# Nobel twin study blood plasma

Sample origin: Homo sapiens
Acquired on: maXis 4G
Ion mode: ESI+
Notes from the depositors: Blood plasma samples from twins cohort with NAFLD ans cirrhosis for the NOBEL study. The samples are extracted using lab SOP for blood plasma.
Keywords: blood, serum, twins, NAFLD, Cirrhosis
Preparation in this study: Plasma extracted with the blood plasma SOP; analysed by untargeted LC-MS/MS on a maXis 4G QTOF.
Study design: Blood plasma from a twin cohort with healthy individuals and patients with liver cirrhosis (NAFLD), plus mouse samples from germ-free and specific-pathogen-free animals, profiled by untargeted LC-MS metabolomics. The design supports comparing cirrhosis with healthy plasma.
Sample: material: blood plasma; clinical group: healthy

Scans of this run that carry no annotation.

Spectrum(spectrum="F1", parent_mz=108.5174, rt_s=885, ms2=[(77.9983, 19), (82.9969, 8), (86.0095, 7), (86.0247, 8), (87.0035, 100), (88.0046, 37), (93.0017, 9), (95.0126, 6), (96.0087, 48), (96.0326, 9), (97.0089, 44), (97.9497, 10), (98.0137, 74), (99.0102, 9), (102.9604, 9), (105.0212, 10), (105.0380, 6), (106.0160, 14)])

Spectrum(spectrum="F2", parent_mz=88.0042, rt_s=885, ms2=[(77.9993, 100), (81.9814, 24), (84.0005, 30), (86.0072, 26), (88.0039, 90)])

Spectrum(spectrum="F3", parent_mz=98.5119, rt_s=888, ms2=[(77.9985, 22), (78.9980, 4), (87.0041, 100), (88.0040, 11), (96.0092, 84), (97.0094, 27)])

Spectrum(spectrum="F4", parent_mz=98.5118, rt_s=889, ms2=[(77.9987, 16), (87.0039, 100), (88.0049, 7), (96.0091, 64), (97.0093, 11)])

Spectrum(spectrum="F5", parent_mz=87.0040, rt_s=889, ms2=[(75.0113, 53), (77.0004, 100), (77.9984, 87), (80.0165, 52), (83.9953, 54), (87.0036, 73)])

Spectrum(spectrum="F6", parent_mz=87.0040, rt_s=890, ms2=[(75.0119, 20), (77.0042, 15), (77.9717, 23), (83.9941, 23), (84.1017, 5), (87.0048, 100)])

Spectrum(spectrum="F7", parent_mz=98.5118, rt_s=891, ms2=[(77.9987, 17), (82.9962, 9), (87.0039, 100), (88.0042, 4), (96.0093, 83), (97.0089, 6)])

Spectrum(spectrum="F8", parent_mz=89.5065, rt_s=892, ms2=[(77.9986, 18), (82.9962, 5), (86.0060, 4), (87.0040, 100)])

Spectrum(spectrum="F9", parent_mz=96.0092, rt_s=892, ms2=[(77.0012, 27), (81.9979, 10), (84.0027, 10), (85.0094, 16), (86.0063, 100), (86.9281, 8), (87.0069, 23), (93.0203, 13), (94.0109, 10), (96.0115, 38)])

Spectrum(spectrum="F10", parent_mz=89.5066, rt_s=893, ms2=[(77.9990, 15), (82.9960, 5), (87.0041, 100)])

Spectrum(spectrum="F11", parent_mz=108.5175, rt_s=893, ms2=[(77.9985, 18), (82.9963, 5), (86.0063, 10), (87.0040, 100), (95.0110, 5), (96.0093, 69), (105.0145, 8)])

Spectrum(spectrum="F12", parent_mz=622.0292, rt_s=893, ms2=[(125.9917, 6), (168.9720, 3), (212.9129, 5), (226.9200, 3), (229.9259, 7), (245.9386, 6), (254.9220, 3), (262.9319, 4), (287.9460, 4), (289.9450, 4), (331.9479, 7), (413.9820, 3), (455.9818, 4), (475.9974, 4), (476.0172, 4), (540.0062, 14), (558.0122, 8), (622.0286, 100)])

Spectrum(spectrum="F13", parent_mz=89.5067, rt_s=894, ms2=[(77.9986, 14), (87.0040, 100)])

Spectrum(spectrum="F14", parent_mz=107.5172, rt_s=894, ms2=[(77.0006, 13), (77.9968, 4), (79.9441, 4), (86.0065, 100), (87.0038, 45), (88.9320, 11), (89.9399, 5), (93.0217, 5), (95.0121, 42), (96.0092, 18), (96.9982, 4), (98.0136, 7), (104.0161, 6)])

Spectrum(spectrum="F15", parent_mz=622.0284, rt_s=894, ms2=[(230.8896, 4), (249.9067, 3), (265.9499, 3), (274.9310, 5), (285.9512, 4), (287.9489, 3), (308.9313, 6), (331.9507, 4), (333.9456, 3), (389.7488, 3), (393.9603, 4), (413.9729, 4), (415.9787, 4), (477.9883, 5), (486.2719, 4), (540.0098, 15), (558.0264, 4), (622.0302, 100)])

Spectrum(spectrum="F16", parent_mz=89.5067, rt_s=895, ms2=[(77.9988, 18), (82.9964, 4), (87.0039, 100)])

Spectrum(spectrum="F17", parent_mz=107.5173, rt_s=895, ms2=[(76.9987, 16), (77.9979, 22), (81.9991, 4), (86.0067, 100), (87.0045, 49), (88.9316, 22), (89.9522, 4), (90.9508, 6), (93.0190, 9), (95.0119, 39), (95.0507, 4), (96.0095, 32), (98.0139, 6), (98.9525, 6), (104.0165, 4), (105.0135, 4)])

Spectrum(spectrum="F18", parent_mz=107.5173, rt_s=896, ms2=[(77.0005, 16), (78.0001, 9), (82.0000, 7), (84.0134, 5), (86.0061, 100), (87.0038, 37), (88.9318, 37), (88.9549, 9), (89.9422, 5), (90.9486, 8), (93.0209, 5), (95.0121, 78), (96.0114, 24), (97.0003, 7), (98.0141, 8), (104.0161, 5), (104.0362, 10), (105.0136, 7)])

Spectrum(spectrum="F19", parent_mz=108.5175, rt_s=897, ms2=[(77.9985, 24), (81.9373, 23), (86.0064, 11), (87.0040, 100), (88.0045, 7), (90.9464, 7), (95.0120, 4), (96.0095, 36), (97.0098, 8), (99.9476, 15), (106.0142, 4)])

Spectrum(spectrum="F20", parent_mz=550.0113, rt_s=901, ms2=[(115.9587, 27), (133.9698, 8), (454.9304, 5), (508.9843, 15), (517.9772, 11), (519.5052, 9), (522.3636, 5), (525.9932, 6), (526.4995, 5), (526.9913, 100), (527.4953, 27), (529.4858, 6), (537.0015, 8), (538.4992, 41), (539.0056, 6), (539.5017, 10), (540.4977, 7), (545.9550, 6)])

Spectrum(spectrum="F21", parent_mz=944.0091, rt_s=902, ms2=[(116.9795, 7), (137.9859, 8), (156.8892, 8), (235.0785, 6), (324.8985, 14), (363.7784, 7), (542.1394, 8), (564.0942, 7), (706.4682, 6), (721.5699, 6), (747.9791, 6), (755.6516, 6), (769.3133, 8), (783.0885, 7), (840.7298, 7), (857.3820, 8), (908.6324, 7), (943.9968, 100)])
